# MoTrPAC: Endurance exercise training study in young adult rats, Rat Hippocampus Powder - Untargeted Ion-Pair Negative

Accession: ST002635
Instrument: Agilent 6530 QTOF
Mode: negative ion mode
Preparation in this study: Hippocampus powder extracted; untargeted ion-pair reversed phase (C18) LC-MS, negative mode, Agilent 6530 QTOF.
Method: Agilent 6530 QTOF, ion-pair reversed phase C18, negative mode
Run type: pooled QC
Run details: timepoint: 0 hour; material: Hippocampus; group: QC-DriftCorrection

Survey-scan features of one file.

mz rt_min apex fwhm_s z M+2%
512.114 10.58 8.9e2 7 - -
515.091 10.60 1.2e3 7 - -
610.113 10.60 9.0e2 6 - -
1086.058 10.61 7.3e2 6 - -
707.970 10.63 1.7e3 6 - -
877.923 10.63 1.3e3 5 - -
686.037 10.63 1.0e3 7 - -
685.985 10.63 9.1e2 7 - -
962.902 10.63 7.8e2 6 - -
401.898 10.63 6.6e2 11 - -
622.991 10.65 2.8e3 6 1 -
792.945 10.65 1.3e3 6 - -
790.127 10.65 8.4e2 5 - -
708.123 10.66 2.5e3 6 1 -
665.155 10.66 2.0e3 5 1 -
793.099 10.66 1.3e3 5 - -
771.121 10.66 1.2e3 6 - -
878.074 10.66 1.1e3 6 - -
847.136 10.66 7.2e2 8 - -
645.009 10.66 6.8e2 8 - -
832.098 10.68 1.2e3 7 - -
892.113 10.68 1.0e3 5 - -
992.115 10.70 9.5e2 4 - -
869.126 10.71 1.4e3 8 - -
910.113 10.71 1.3e3 4 - -
976.088 10.71 1.1e3 7 - -
497.065 10.71 9.7e2 6 - -
533.173 10.71 8.5e2 6 - -
1061.061 10.71 7.3e2 5 - -
891.109 10.73 2.3e3 7 - -
1035.173 10.73 2.2e3 7 1 -
1057.154 10.73 2.0e3 5 1 -
828.113 10.73 2.0e3 8 1 -
1142.125 10.73 8.6e2 5 - -
771.069 10.73 7.9e2 7 - -
621.038 10.75 1.6e3 8 - -
627.124 10.76 7.5e2 5 - -
1127.202 10.78 1.4e3 4 - -
1096.579 10.78 8.4e2 7 1 -
638.031 10.80 1.9e3 7 - -
506.991 10.80 7.7e2 11 - -
1028.147 10.81 2.9e3 5 - -
302.051 10.81 2.9e3 5 1 -
1050.126 10.81 2.3e3 7 - -
729.059 10.81 1.5e3 6 - -
432.125 10.81 1.1e3 5 - -
751.038 10.81 7.1e2 5 - -
1006.164 10.83 3.0e3 5 1 -
1192.091 10.83 2.3e3 6 - -
1170.104 10.83 1.4e3 3 - -
1072.107 10.83 1.2e3 5 1 -
667.128 10.83 9.3e2 4 - -
755.074 10.85 1.1e3 6 - -
191.020 10.85 8.8e2 7 - -
871.022 10.86 3.4e3 7 1 12
893.003 10.86 2.1e3 8 1 -
914.986 10.86 1.2e3 8 - -
527.970 10.88 3.3e3 8 - -
1034.963 10.88 2.1e3 6 - -
1012.984 10.88 2.0e3 5 1 -
612.946 10.90 1.5e3 6 - -
1056.946 10.90 1.2e3 7 - -
728.152 10.90 1.1e3 6 - -
1078.926 10.90 7.8e2 5 - -
634.930 10.91 8.0e2 9 - -
719.905 10.93 8.2e2 9 - -
768.182 10.94 1.5e3 6 - -
674.031 10.94 1.2e3 8 - -
885.111 10.94 9.1e2 7 - -
790.164 10.94 9.1e2 8 - -
824.177 10.94 6.9e2 12 - -
739.198 10.94 6.7e2 6 - -
130.944 11.19 3.2e3 11 1 -
194.989 11.19 1.1e3 5 - -
1125.089 11.21 2.4e3 11 - -
178.978 11.21 2.2e3 6 - -
241.012 11.21 1.3e3 5 - -
84.991 11.21 1.0e3 9 - -
945.134 11.21 8.9e2 6 - -
443.184 11.21 8.7e2 10 - -
1146.068 11.24 2.9e3 11 1 37
1168.052 11.24 7.7e2 8 - -
1109.123 11.26 1.1e3 7 - -
161.914 11.26 7.0e2 9 - -
1127.096 11.28 2.2e3 6 1 48
1126.092 11.28 1.7e3 8 - -
1082.169 11.28 1.5e3 6 2 -
1104.147 11.28 1.1e3 4 - -
100.934 11.28 1.1e3 11 - -
1131.107 11.28 9.5e2 8 1 -
115.920 11.28 6.8e2 9 - -
326.193 11.29 2.9e3 12 - -
132.924 11.29 1.5e3 14 - -
838.129 11.29 1.3e3 8 - -
1093.658 11.29 1.2e3 5 - -
1153.084 11.29 9.6e2 4 1 -
124.984 11.33 2.1e3 16 - -
1071.672 11.33 7.9e2 6 - -
1106.277 11.34 7.7e2 7 - -
739.168 11.34 6.9e2 5 - -
999.317 11.36 1.4e3 7 1 -
908.043 11.36 1.1e3 8 - -
886.060 11.36 8.9e2 6 - -
892.069 11.38 1.1e3 6 - -
1015.001 11.38 9.7e2 5 - -
930.026 11.38 9.1e2 6 - -
957.269 11.38 7.7e2 7 - -
1099.982 11.38 6.8e2 8 - -
915.077 11.46 8.7e2 4 - -
830.100 11.48 2.1e3 6 1 18
937.057 11.49 8.6e2 8 - -
259.000 11.51 8.0e2 17 - -
919.023 11.53 1.1e3 7 1 -
852.104 11.53 7.8e2 4 - -
366.266 11.54 2.2e3 6 - -
910.148 11.54 6.8e2 6 - -
372.213 11.56 2.3e3 7 - -
339.302 11.56 8.1e2 10 - -
399.324 11.58 1.3e3 10 - -
402.298 11.58 1.2e3 8 1 -
226.995 11.59 1.1e3 7 - -
612.253 11.59 9.3e2 7 - -
741.810 11.64 1.1e3 9 - -
212.979 11.68 3.3e3 6 - -
477.184 11.68 1.2e3 8 - -
168.990 11.69 2.0e3 7 - -
982.022 11.73 7.8e2 10 - -
825.295 11.74 8.1e2 5 - -
201.023 11.76 6.9e2 8 - -
259.001 11.81 1.1e3 13 - -
357.312 11.83 9.6e2 10 - -
112.986 11.83 7.6e2 20 - -
485.335 11.89 1.4e3 7 - -
399.323 11.91 3.6e3 9 1 -
339.302 11.91 2.3e3 9 1 -
808.599 11.91 9.5e2 20 - -
115.921 11.91 7.0e2 17 - -
402.298 11.93 3.5e3 9 1 -
244.986 11.93 1.6e3 10 - -
401.898 11.96 1.1e3 11 - -
509.190 11.96 6.9e2 12 - -
955.975 11.99 1.0e3 18 - -
953.042 11.99 8.0e2 20 - -
486.875 12.01 1.2e3 8 - -
656.832 12.01 1.1e3 41 - -
809.601 12.01 8.9e2 5 - -
1038.020 12.01 8.9e2 18 - -
826.786 12.06 1.4e3 20 - -
1081.719 12.08 1.2e3 31 - -
996.742 12.08 1.1e3 25 - -
741.808 12.09 1.3e3 22 - -
911.763 12.09 1.1e3 36 - -
432.270 12.13 2.0e3 9 - -
1166.696 12.13 1.2e3 19 - -
571.855 12.13 1.1e3 10 - -
1141.341 12.14 3.4e3 5 1 44
868.061 12.14 7.4e2 19 - -
836.146 12.14 6.8e2 7 - -
1163.324 12.16 1.9e3 5 1 -
231.946 12.16 7.0e2 8 - -
551.032 12.19 8.9e2 7 - -
132.924 12.19 7.5e2 12 - -
100.934 12.21 7.7e2 8 - -
339.303 12.21 7.4e2 5 - -
627.021 12.23 1.2e3 11 - -
629.994 12.23 1.1e3 8 - -
709.021 12.23 7.1e2 10 - -
753.981 12.23 7.1e2 5 - -
59.015 12.24 1.4e3 9 - -
547.990 12.24 1.1e3 12 - -
505.001 12.24 8.6e2 13 - -
589.978 12.24 8.1e2 28 - -
507.973 12.24 6.9e2 15 - -
587.004 12.26 1.0e3 13 - -
703.007 12.26 9.7e2 7 - -
671.981 12.26 8.4e2 9 - -
465.988 12.26 7.6e2 11 - -
119.035 12.26 7.3e2 9 - -
580.985 12.26 7.3e2 12 - -
545.016 12.28 1.4e3 10 - -
539.000 12.28 1.1e3 12 - -
427.354 12.28 1.0e3 9 - -
662.990 12.28 9.5e2 13 - -
731.622 12.28 7.7e2 27 - -
669.005 12.28 7.6e2 15 - -
623.975 12.28 7.5e2 9 - -
463.011 12.29 1.3e3 15 - -
621.001 12.29 1.0e3 8 - -
430.328 12.29 9.1e2 8 - -
730.621 12.31 7.7e2 35 - -
744.996 12.33 8.0e2 9 - -
711.996 12.33 6.6e2 8 - -
225.927 12.34 2.2e3 12 - -
667.626 12.36 9.4e2 15 - -
565.837 12.38 6.7e2 12 - -
414.260 12.46 1.4e3 8 1 -
414.262 12.49 1.7e3 8 1 -
924.127 12.49 9.1e2 11 - -
839.147 12.49 7.1e2 7 - -
905.743 12.56 7.5e2 11 - -
